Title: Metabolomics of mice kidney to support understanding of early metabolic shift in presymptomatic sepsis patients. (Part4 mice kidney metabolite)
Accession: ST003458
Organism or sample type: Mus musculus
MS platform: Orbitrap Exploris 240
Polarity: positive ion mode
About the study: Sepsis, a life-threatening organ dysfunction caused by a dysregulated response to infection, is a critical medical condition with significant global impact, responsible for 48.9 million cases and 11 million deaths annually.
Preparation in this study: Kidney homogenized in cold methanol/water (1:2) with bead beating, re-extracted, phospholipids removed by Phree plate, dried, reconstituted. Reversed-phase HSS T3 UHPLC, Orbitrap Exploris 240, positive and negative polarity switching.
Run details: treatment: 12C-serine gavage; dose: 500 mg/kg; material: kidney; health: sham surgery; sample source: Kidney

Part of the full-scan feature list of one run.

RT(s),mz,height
117,335.135,2.6e5
117,76.039,2.4e5
117,246.181,9.5e5
118,212.113,7.0e5
118,276.167,6.1e5
118,263.124,4.9e5
119,217.068,1.1e6
119,85.028,2.1e5
120,117.959,1.2e6
120,272.172,4.1e5
120,163.060,1.9e5
120,184.090,1.9e5
120,206.099,1.9e5
121,130.086,5.8e5
121,259.092,1.9e5
122,360.142,7.5e5
122,100.039,2.5e5
122,229.227,1.8e5
124,144.065,1.5e6
124,89.964,5.4e5
124,189.087,3.1e5
124,262.176,2.3e5
124,102.055,2.2e5
125,232.166,1.0e6
125,90.055,2.0e5
125,133.061,1.9e5
126,190.964,1.4e6
126,162.969,3.7e5
126,144.958,3.2e5
126,189.073,3.0e5
126,115.050,2.6e5
126,234.990,2.2e5
126,203.103,1.9e5
126,233.113,1.3e6
126,308.899,2.1e5
127,89.964,5.9e5
127,417.246,2.5e5
128,264.101,2.5e5
128,117.959,1.3e6
129,101.060,1.9e6
129,73.969,2.9e5
130,80.049,4.6e5
130,230.113,3.9e5
130,176.984,2.0e5
130,189.123,6.8e5
132,72.081,1.9e5
134,457.169,5.3e5
134,256.082,4.5e5
134,124.039,2.8e5
134,141.959,2.7e5
134,229.088,1.8e5
135,74.096,2.1e5
136,246.091,2.2e5
136,89.964,6.1e5
136,84.044,3.0e5
137,158.118,6.3e5
139,117.959,1.3e6
139,102.055,2.8e5
140,353.029,4.2e5
140,249.983,3.8e5
141,278.153,1.9e5
144,89.964,6.1e5
145,274.187,1.5e6
146,117.959,1.5e6
146,80.049,3.6e5
146,73.969,3.1e5
146,250.128,2.2e5
147,145.049,1.0e6
147,85.028,9.2e5
147,205.121,4.2e5
148,141.066,2.8e5
149,161.092,8.2e5
149,260.197,5.8e5
149,90.055,1.8e5
150,113.034,6.0e5
152,276.101,5.9e5
152,89.964,5.8e5
153,276.167,2.1e5
156,84.044,1.8e6
156,191.103,8.1e5
156,120.065,4.2e5
156,200.103,4.0e5
156,201.087,3.1e5
156,173.092,2.9e5
157,218.114,4.5e5
157,259.092,4.3e5
157,286.140,3.1e5
157,152.032,2.8e5
157,229.975,2.5e5
158,304.150,8.3e5
160,306.160,5.0e5
160,269.161,2.3e5
160,148.043,4.4e5
160,104.107,2.4e5
160,86.096,2.0e5
163,167.092,2.4e5
165,229.155,2.4e5
166,89.964,7.2e5
166,269.161,5.1e5
166,135.969,3.8e5
